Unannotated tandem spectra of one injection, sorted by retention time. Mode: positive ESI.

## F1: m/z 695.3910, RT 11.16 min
171.9880:37 191.1209:41 203.1600:37 206.1340:61 242.8560:49 283.2583:51 398.0005:41 401.9866:67 451.2399:100 495.2864:57 521.8632:43 595.0832:49 611.6989:49 614.3304:39 626.7795:69 655.4014:51 663.4784:76 665.4441:76

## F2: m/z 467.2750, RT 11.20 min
89.0597:5 112.0864:5 133.0895:7 134.0477:9 251.1831:17 286.0821:5 323.2314:9 329.1537:7 365.8435:6 385.1770:100 385.1960:23 386.1938:23 386.2327:7 407.2762:6 407.4403:7 408.3567:5 423.2670:5 448.1125:5

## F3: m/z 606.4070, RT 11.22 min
123.1210:5 170.1187:9 245.0498:16 287.1610:7 307.0734:7 322.2177:6 346.2063:6 376.3226:8 401.0196:5 414.1904:5 455.0275:7 525.2845:7 562.8389:6 565.2555:9 567.2407:7 582.5906:12 589.1479:6 606.3983:100

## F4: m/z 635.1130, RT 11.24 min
138.0933:11 160.1213:9 185.0674:11 233.1265:11 339.2191:11 385.1769:9 423.6899:11 456.9993:9 463.9779:8 485.9149:15 507.7893:9 509.8958:41 552.7696:17 605.4664:17 608.4268:8 627.4225:22 630.8823:11 635.1165:100

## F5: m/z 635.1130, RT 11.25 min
175.1513:100 215.0173:61 252.9015:45 257.1352:43 260.9280:84 273.0904:43 342.2188:45 368.9092:43 377.8265:45 382.8623:48 401.1446:45 417.8919:82 446.2035:57 454.5394:48 463.9730:73 508.4815:59 553.8885:70 616.9050:64

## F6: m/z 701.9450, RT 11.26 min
240.1385:96 311.0359:68 321.1701:68 431.2651:93 501.1041:79 503.2967:75 532.2587:86 600.9644:71 622.2674:100 634.1519:64

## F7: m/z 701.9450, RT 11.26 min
145.1211:46 214.1172:46 292.9429:69 327.1879:46 440.2780:51 459.7757:62 497.3410:56 504.3021:77 545.2137:49 554.8411:46 577.3862:51 591.0838:46 603.2849:49 633.2454:69 636.4080:100 656.5395:72 671.7398:49

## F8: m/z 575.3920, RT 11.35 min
139.9131:46 184.0984:49 247.0624:80 296.1721:71 302.0734:46 304.8083:100 313.1605:49 335.1981:54 350.9543:49 362.2032:51 378.1876:49 393.7964:51 403.1708:46 411.2513:61 429.9187:61 441.0699:49 487.2664:73 535.2809:56

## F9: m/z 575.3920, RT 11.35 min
182.0845:6 198.8662:9 270.1446:7 277.9707:6 279.0691:6 358.3099:10 361.1823:9 374.7840:5 401.2409:5 417.2417:4 440.1693:4 441.3224:4 448.7765:8 503.2692:5 524.3530:5 534.3184:4 535.2666:4 575.3988:100

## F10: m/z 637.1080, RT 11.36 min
140.0685:47 191.1345:47 215.1480:100 249.1068:47 294.9507:47 307.0783:42 338.1851:47 345.8372:67 360.3594:56 385.7981:60 405.8387:42 477.8520:47 496.3290:60 510.1588:60 556.4456:47 575.4502:67 596.1768:49 607.4060:49

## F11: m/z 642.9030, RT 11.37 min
87.0444:37 87.0616:84 133.0585:53 164.0980:45 177.1111:37 242.2552:53 243.0542:37 325.0960:41 329.1797:41 335.9102:39 337.1827:39 339.1529:37 356.2202:86 356.2573:100 469.3553:47 514.4168:82 608.5557:41 624.5364:53

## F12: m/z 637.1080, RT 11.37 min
79.0542:21 141.0872:39 164.0101:36 181.0561:32 285.1716:46 286.0412:22 313.0031:28 318.3119:29 369.2826:45 458.2950:28 483.1759:22 526.4833:23 547.2831:28 581.2479:22 609.3806:100 619.2451:25 626.2830:24 628.3959:26

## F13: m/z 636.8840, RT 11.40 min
88.0463:38 155.0701:40 182.0784:57 223.8844:53 299.8029:38 315.1866:43 337.1098:66 337.8742:40 341.2106:43 390.7193:45 393.0861:38 503.1713:38 516.8456:43 563.3863:64 591.1548:40 617.7217:92 619.0536:100 623.0421:47

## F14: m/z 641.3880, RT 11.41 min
117.0612:97 191.1030:62 191.9296:59 193.0965:53 241.0114:97 271.2637:88 292.9652:79 326.2350:62 337.6870:59 370.0047:65 475.8730:62 545.4037:91 561.3514:62 599.9627:100 623.1848:74 641.3929:79

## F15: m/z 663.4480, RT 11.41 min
124.0728:38 213.0205:38 240.9111:31 270.1709:74 328.3244:52 378.0322:31 433.1330:40 439.2765:100 469.8947:31 474.1219:36 483.1848:33 532.3757:40 540.8334:41 592.5616:34 631.8571:45 632.3549:36 645.5082:33 646.4907:45

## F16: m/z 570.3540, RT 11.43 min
115.0758:3 134.0877:3 144.9317:4 149.0931:5 178.1179:5 192.9440:3 261.8685:4 276.2023:3 320.0086:4 325.6515:4 357.0203:4 371.2340:3 411.7253:5 419.0414:3 457.2895:5 466.2841:3 530.3635:3 570.3589:100

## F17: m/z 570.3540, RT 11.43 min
134.0877:43 177.1166:37 180.1391:47 208.1340:37 317.1068:37 367.2071:75 373.9520:45 376.0751:53 385.2639:37 402.2921:39 456.2647:49 460.8013:39 471.4142:59 488.2967:37 496.8242:37 553.8257:100

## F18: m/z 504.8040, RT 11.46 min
114.0526:64 176.1503:46 212.2355:82 222.0996:51 245.1197:92 305.2200:100 308.2673:49 318.8225:51 335.8237:92 352.7274:51 359.3146:95 378.1421:49 422.2004:77 429.3580:51 495.8444:77

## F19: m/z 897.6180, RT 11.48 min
334.8376:8 479.3010:6 502.7397:6 616.9398:5 653.6613:6 708.7851:5 710.7097:9 724.7833:7 756.1777:7 763.3615:5 773.0473:6 854.5879:8 856.5302:7 888.7866:5 897.6201:100

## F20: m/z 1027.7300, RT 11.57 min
324.9626:100 488.8776:45 574.9815:41 666.3221:67 695.3599:49 707.2919:39 708.9066:53 762.1821:45 769.7878:65 800.4548:39 825.9764:37 896.8685:53 898.4175:41 905.5806:47 940.7383:49 943.2469:47 952.5576:51 1025.7300:45

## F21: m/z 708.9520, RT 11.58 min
117.9578:20 131.0871:16 203.0656:22 437.2274:18 474.9018:16 475.8833:16 485.9118:25 491.4338:23 547.1694:17 624.7308:16 626.8599:16 666.5931:100 679.4204:16 680.0731:20 692.4304:16

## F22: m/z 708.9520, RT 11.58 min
130.0868:5 163.1177:5 311.2838:5 311.3051:7 315.1866:6 349.9852:4 354.2289:5 389.1470:5 413.2876:7 453.3131:6 454.8287:4 459.3611:5 488.1368:4 509.7431:4 578.9638:7 636.8924:5 638.4434:6 708.9587:100

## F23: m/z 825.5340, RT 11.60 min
381.1625:4 429.9522:4 432.3032:6 502.4352:6 510.2650:5 636.3373:5 639.1801:5 645.0473:5 669.5248:4 754.3512:5 767.4354:12 783.3298:7 783.3580:5 790.7019:5 825.5262:100

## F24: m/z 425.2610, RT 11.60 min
80.9479:34 104.9981:43 186.0768:48 210.0535:34 238.2267:90 291.2000:34 292.8924:34 299.1314:79 317.1905:36 321.1663:34 343.0139:34 344.1484:36 365.1993:41 373.3018:41 384.2393:64 385.1916:100 385.3484:40 389.2533:55

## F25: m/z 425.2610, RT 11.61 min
81.0706:100 133.0887:67 139.0813:48 140.0754:86 142.9359:60 175.0919:81 179.1819:50 208.9041:57 257.2172:52 259.1277:93 299.9738:79 339.1369:67 343.1507:98 355.9826:67 365.2113:60 366.1949:90 385.1653:69 385.1816:69

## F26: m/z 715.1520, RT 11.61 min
131.8621:49 133.0851:77 229.1735:49 309.0173:63 309.0466:84 350.2595:79 377.3664:79 509.0585:56 540.4041:44 632.9344:100 647.3663:51 657.4094:49 663.4929:49 670.4589:98 673.8935:60 674.9849:53 679.1945:49 702.1591:49

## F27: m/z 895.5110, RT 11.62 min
454.9192:5 479.2948:5 503.4602:4 509.9124:3 534.9453:5 535.2172:4 632.8124:5 633.0564:4 767.7944:4 804.1295:4 855.8198:4 862.8480:6 878.4969:5 895.5142:100

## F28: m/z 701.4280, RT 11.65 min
84.0466:81 133.0853:24 254.8320:21 258.0054:17 283.1929:24 290.1574:20 427.2045:24 431.1495:17 456.7390:18 493.1299:49 533.2752:32 585.0023:18 600.3509:27 660.1319:23 662.2267:20 662.3684:19 680.4221:23 701.4273:100

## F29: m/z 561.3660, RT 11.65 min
100.1115:9 148.9299:8 174.0202:10 209.9453:8 281.1874:35 281.2923:10 318.9875:9 370.9124:9 417.2099:33 439.7990:9 445.3362:17 462.1924:9 512.3401:9 516.3350:11 525.8451:9 543.3669:40 545.4625:8 561.3635:100

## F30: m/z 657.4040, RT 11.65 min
133.0819:27 177.1088:36 187.0388:27 237.1544:30 281.0800:30 333.0226:31 358.2256:26 377.3158:29 397.2611:29 424.9748:56 441.9933:27 459.2794:74 474.1936:41 474.9360:27 487.0710:46 573.4017:33 575.9629:43 622.3776:100

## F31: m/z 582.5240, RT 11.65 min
105.0739:15 155.0098:13 181.1290:15 182.2303:13 242.1438:14 255.2218:28 255.2340:74 256.2374:18 257.2426:18 283.2605:100 284.2729:18 328.2700:15 355.0671:33 397.2518:34 469.2414:17 488.2695:13 536.1557:14 547.3466:17

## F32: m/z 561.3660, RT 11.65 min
170.0775:55 215.0397:67 229.1004:76 229.1611:58 240.8709:55 267.1532:55 277.1162:55 278.8001:58 297.1736:85 365.1932:61 393.8909:58 407.2571:100 427.1394:61 447.3388:58 481.1852:55 516.8445:82

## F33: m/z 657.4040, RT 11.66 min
107.9607:5 133.0842:16 133.0921:4 155.0905:4 177.1060:5 289.1830:6 324.8389:5 345.1056:5 372.0966:4 386.6954:5 387.0688:5 447.1516:5 467.8000:6 548.8788:6 591.2460:4 635.8949:5 657.4100:100

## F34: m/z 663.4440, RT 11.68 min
124.1214:57 223.0945:45 282.9393:61 285.0218:57 369.1731:45 451.2462:100 467.2449:47 495.2566:37 517.7643:47 547.2717:37 553.2487:75 561.9417:39 576.9802:45 591.1569:45 629.3364:45 638.3903:41 645.5003:49 650.6072:59

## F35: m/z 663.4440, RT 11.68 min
105.0780:37 133.0960:100 188.1064:26 336.2196:40 352.9732:17 370.1151:23 386.2457:17 421.1608:19 432.8382:33 433.9641:18 487.2579:18 515.4252:18 546.8427:26 546.9635:23 565.4044:27 585.4200:19 600.0279:66 647.3632:19

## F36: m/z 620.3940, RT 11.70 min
159.1192:56 181.1312:59 183.0368:79 184.0744:53 234.2101:88 238.1343:62 277.2156:82 304.2388:100 370.9798:82 383.0768:59 400.2740:74 432.6873:56 449.8567:68 504.3431:74 522.2534:97 540.3237:56 556.3584:56 598.8659:71

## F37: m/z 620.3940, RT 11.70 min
161.0955:100 235.0310:91 261.1016:40 279.1591:60 301.1058:47 367.2763:51 376.9965:44 389.0402:40 404.0855:62 429.0374:53 469.2712:64 486.3404:53 568.3615:69 592.3693:42 614.7098:56

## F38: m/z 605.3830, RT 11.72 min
103.0757:15 274.9691:16 335.2094:15 336.1805:22 356.1944:15 360.2215:15 365.2272:14 370.2214:15 386.7380:16 404.4269:35 418.2450:14 435.2019:15 437.2232:54 522.9567:18 605.3786:100

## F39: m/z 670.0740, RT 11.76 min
312.3125:62 368.8177:38 376.1059:100 454.0922:70 508.7261:83 512.5255:43 533.6747:51 548.9770:38 575.3435:40 583.9031:38 588.9604:53 606.3419:64 633.6858:53 635.3958:62

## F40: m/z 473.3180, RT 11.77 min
142.9528:51 164.9204:49 173.0436:65 192.1372:47 278.9745:53 311.1449:47 330.1740:63 359.1531:56 363.1791:77 381.2023:100 391.1508:49 399.2113:47 420.1964:47 432.3348:72 433.2018:65 433.2685:47 446.2344:47 448.7565:49

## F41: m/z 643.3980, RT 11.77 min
123.9484:9 193.0916:7 241.1177:6 257.2444:6 273.1616:7 333.1244:7 468.9344:5 561.0561:5 568.8318:6 574.4363:6 643.3922:100

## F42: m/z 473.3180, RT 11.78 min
122.9455:44 147.0076:76 226.0857:44 227.9554:100 239.1225:56 247.1675:49 247.2271:44 268.9189:68 273.1547:54 298.2410:61 361.0971:44 363.1812:44 397.1557:51 423.2950:90 429.2992:44 432.3533:49 436.2240:54 456.2245:54

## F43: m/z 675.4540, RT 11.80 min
107.0461:51 107.0845:49 205.1445:95 206.1400:88 280.1308:46 307.8651:46 339.2252:73 388.2259:49 405.9172:71 417.1613:49 462.3317:100 463.2621:49 494.4399:81 550.9703:56 551.3342:59 604.3007:85 642.4146:76 647.3949:51

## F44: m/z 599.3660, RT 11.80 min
133.0889:15 169.1991:6 227.1605:12 244.9633:10 245.1957:7 250.0115:9 255.0705:8 314.9426:7 367.2057:7 385.3118:9 401.2486:7 413.3333:7 507.3310:7 557.3150:13 559.2996:8 562.3671:7 569.8761:10 599.3706:100

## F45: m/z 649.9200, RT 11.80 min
133.0920:5 183.1013:4 184.0756:7 188.1379:4 289.1525:5 355.0301:4 372.1251:5 380.3245:4 455.3016:4 546.3508:4 604.1211:4 634.4645:4 638.1378:4 649.9233:100

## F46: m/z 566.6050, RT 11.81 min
163.0637:76 176.1468:58 209.1238:61 223.1543:55 303.1732:61 349.2051:70 361.9500:76 383.1158:64 394.9192:61 429.2794:55 482.1375:58 482.3681:55 506.3399:55 506.3995:67 527.3646:100 543.8058:67 548.4402:55 549.2219:61

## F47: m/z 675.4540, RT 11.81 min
183.0340:3 213.1163:5 215.1606:12 231.1560:3 318.2179:3 356.2068:3 411.3075:5 444.8059:3 557.7617:5 578.1223:3 579.8893:3 595.4500:3 602.7519:4 634.2893:4 640.4334:3 656.0808:3 657.5949:4 675.4608:100

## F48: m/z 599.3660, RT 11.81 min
80.0558:62 179.1174:64 212.0734:49 219.0997:69 301.1390:59 306.2497:64 323.7948:64 326.8562:49 348.1886:49 363.0955:100 393.2457:64 411.0335:59 425.2082:56 430.1490:54 501.3189:77 514.3577:49 517.7552:49 571.3833:64

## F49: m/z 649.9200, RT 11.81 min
133.0890:5 144.0777:9 261.2184:5 265.2161:5 325.1069:7 374.9169:11 389.2111:5 396.2223:6 422.8351:6 462.0424:5 535.2973:6 582.8093:7 603.3432:7 610.9594:5 649.9282:100

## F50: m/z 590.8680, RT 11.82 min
263.1537:56 321.3546:50 344.2399:64 351.1214:78 394.9972:56 427.3197:100 464.4718:64 474.8931:58 481.2586:100 504.3231:61 508.3506:78 516.3361:56 542.3386:58 554.3504:67 554.3801:58 555.3634:64 555.3909:69 586.7089:56

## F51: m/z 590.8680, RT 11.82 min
66.0706:22 118.0982:21 193.1405:96 202.1600:22 297.1050:22 310.2335:31 323.2098:23 344.2142:30 354.7845:21 389.0618:21 389.9873:47 419.1911:100 471.1389:20 503.8275:27 554.3981:33 557.5923:34 572.4601:27 573.4241:22

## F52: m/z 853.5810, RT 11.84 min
139.0770:12 210.1134:12 280.1841:15 447.6564:12 587.7380:14 606.9321:15 628.7211:12 637.5864:21 672.1869:10 721.6786:12 767.9844:16 782.5484:13 807.7790:14 808.1707:10 853.5906:100

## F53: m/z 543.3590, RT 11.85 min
99.0799:28 101.0988:36 113.0680:51 117.0889:100 188.1054:41 221.9374:30 231.0917:28 240.2343:36 255.1535:33 298.0721:30 375.0712:47 389.2566:82 427.2315:30 430.3000:41 467.2927:33 497.3751:29 505.3357:50 527.2960:62

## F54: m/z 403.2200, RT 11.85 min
97.1005:7 107.9629:5 115.9951:5 144.1055:8 149.1331:5 193.1794:6 239.0912:100 255.1640:5 260.1790:5 276.7866:5 294.2545:20 303.1494:19 320.1932:9 321.1694:29 321.1832:21 363.2727:8 386.2742:5 403.2210:11

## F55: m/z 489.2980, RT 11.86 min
110.0610:44 203.0643:73 209.1576:46 246.9945:46 317.1709:59 333.2102:68 339.1378:44 366.1022:54 387.2485:61 420.9831:49 448.1975:44 448.2771:100 449.3476:44 454.2576:56 480.1299:44

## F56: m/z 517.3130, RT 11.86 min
130.0436:14 147.0707:18 214.9777:18 215.9777:16 221.0629:19 221.0870:55 223.0591:25 255.9503:14 279.1582:15 281.0537:100 314.1699:17 317.2057:32 326.9760:28 415.0302:36 427.3283:27 482.3158:18 489.8284:22 499.2846:15

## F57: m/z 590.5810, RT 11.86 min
149.0995:10 154.0910:40 245.0738:11 255.9785:10 281.2836:9 281.3048:11 301.2183:12 302.1474:11 309.3276:11 331.0679:67 347.2579:17 352.9899:14 411.8953:12 429.3952:10 462.8548:15 485.0729:15 554.8684:10 590.5879:100

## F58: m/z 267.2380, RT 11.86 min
80.9792:5 85.0651:7 91.0556:7 98.9842:100 98.9928:18 123.1156:6 134.0650:8 147.1236:5 200.1394:7 208.0323:7 209.1161:8 210.0017:5 226.0236:6 237.1387:6 237.9975:5 249.9805:6 250.9763:15 253.0883:10

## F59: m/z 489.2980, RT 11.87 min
117.0677:53 153.1621:100 191.0974:79 217.0768:59 254.2040:62 262.1633:82 268.1496:68 328.2696:53 355.2192:53 369.0792:59 373.2091:74 373.2471:74 402.8733:97 407.1819:56 433.9109:68 446.1316:74 448.1570:56 448.2223:62

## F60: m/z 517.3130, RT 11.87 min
109.1017:8 147.0706:8 151.0733:9 177.0327:17 207.0353:15 277.1703:8 281.0362:15 281.0530:100 289.8377:9 313.2692:15 324.9865:8 326.9646:41 348.2644:14 412.9713:13 415.0392:33 431.4403:9 476.9798:10 489.8056:13

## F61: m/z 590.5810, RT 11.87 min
196.8853:18 265.2249:19 275.1246:18 281.2976:18 341.3558:19 432.8873:17 444.0458:23 457.3385:23 464.2617:28 495.2720:18 506.1175:19 517.3455:23 532.1785:28 545.3430:18 554.3234:25 554.8657:23 573.3493:20 590.5779:100

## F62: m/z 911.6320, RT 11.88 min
259.1723:14 523.7689:3 603.6116:4 629.3121:3 644.3133:3 740.7937:7 804.3064:3 812.5062:5 830.8040:5 832.5161:3 835.9125:3 864.5320:3 894.6248:4 911.6232:100

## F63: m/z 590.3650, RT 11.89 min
89.0573:56 97.0676:100 164.1060:42 170.1575:93 173.1133:44 211.0146:47 232.1020:47 281.2987:60 357.2223:53 434.1646:58 447.3023:60 475.3004:49 508.9694:98 544.3672:49 551.2319:47 553.3657:44 561.4396:65 577.7177:91

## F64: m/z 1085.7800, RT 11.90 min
159.8754:59 397.2265:59 524.4976:76 628.2423:100 748.9721:39 818.5531:48 837.3510:46 960.9997:57 986.7308:41 987.6074:39

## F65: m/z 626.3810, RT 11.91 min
143.0751:70 227.1513:55 287.1046:58 289.1059:67 300.2982:58 324.9254:82 337.8901:76 349.2739:64 375.9455:55 413.2845:100 455.3453:58 545.0206:61 560.1167:67 578.0754:64 583.2755:70 598.3265:94 616.9012:67

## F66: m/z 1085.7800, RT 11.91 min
415.8160:3 754.2592:6 784.7322:4 861.2341:3 973.2805:4 1044.9253:4 1049.1749:5 1051.4072:4 1062.2654:4 1085.7751:100

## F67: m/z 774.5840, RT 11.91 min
69.0731:11 89.0648:29 103.0752:9 133.0858:20 177.1097:9 177.1280:21 212.2619:9 245.1037:18 265.1632:12 299.2893:11 299.2984:20 299.3192:15 406.3052:10 422.2508:9 442.2982:14 757.5685:12 758.5831:9 774.5933:100

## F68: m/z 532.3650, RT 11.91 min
87.0410:43 115.0714:50 154.1230:39 189.0561:43 215.9775:39 219.0609:43 233.1798:52 239.2395:57 239.9156:43 303.2408:46 333.2442:43 337.2467:65 373.0035:46 382.2407:57 393.2097:100 493.1478:41 496.3382:41 516.4943:57

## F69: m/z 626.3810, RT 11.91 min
117.0876:30 133.0917:59 215.1359:100 252.1163:32 255.1002:39 267.1410:30 271.1690:41 316.0790:30 339.0706:28 431.7102:41 463.8035:31 483.0940:28 526.7909:28 545.9851:37 565.3781:63 568.3951:42 570.3362:48 587.0598:30

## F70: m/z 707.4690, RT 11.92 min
114.0604:3 269.2172:3 328.0647:5 347.2870:3 387.2576:4 397.7540:3 426.0501:4 462.2638:4 467.1574:6 496.7575:4 576.5385:4 635.5508:4 655.9362:3 661.2875:4 668.3900:5 678.4644:3 679.0046:4 707.4750:100

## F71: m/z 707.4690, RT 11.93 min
263.0635:5 346.2628:6 364.1649:7 395.3234:5 397.7581:5 411.7185:5 450.9979:5 532.2389:4 538.2521:5 540.2381:5 572.3558:4 623.8907:5 624.9609:7 655.2422:5 666.9748:5 678.4269:6 685.0889:5 707.4697:100

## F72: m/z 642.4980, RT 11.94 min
71.0842:12 89.0595:64 117.0997:27 127.1556:9 133.0839:100 133.0953:36 177.1120:34 211.2344:10 221.1377:18 221.1478:15 270.0796:12 283.2627:13 299.3058:10 343.3249:12 415.2487:11 625.4847:13 625.5116:31 626.4899:13

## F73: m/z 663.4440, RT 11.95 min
200.1045:5 247.1232:3 282.8287:3 353.2344:5 367.2880:3 367.3012:4 385.3114:6 455.3193:3 457.7016:6 485.0082:4 503.2340:4 505.3643:8 580.1790:4 608.4083:4 611.1633:4 617.1879:4 622.3883:7 663.4462:100

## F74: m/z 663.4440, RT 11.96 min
90.9775:40 133.0916:54 208.9923:46 256.2578:37 259.1323:50 343.2813:44 367.1863:40 378.1741:56 404.1632:52 496.1055:52 499.3644:40 503.0884:40 514.4966:40 604.4489:42 618.3755:100 629.1621:46 641.0507:42 656.0408:40

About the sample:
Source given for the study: cover crops
Preparation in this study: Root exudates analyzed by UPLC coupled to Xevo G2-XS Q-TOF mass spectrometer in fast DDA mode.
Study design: Root exudates of about 19 cover crop species were profiled by untapped LC-MS/MS in data-dependent acquisition mode. Each species has about three replicates, alongside pooled QC and blank samples. The design supports comparing exudate profiles between species.
Material: root exudate
Study: CoverCrop RootExudates LCMS/MS DDA
MassIVE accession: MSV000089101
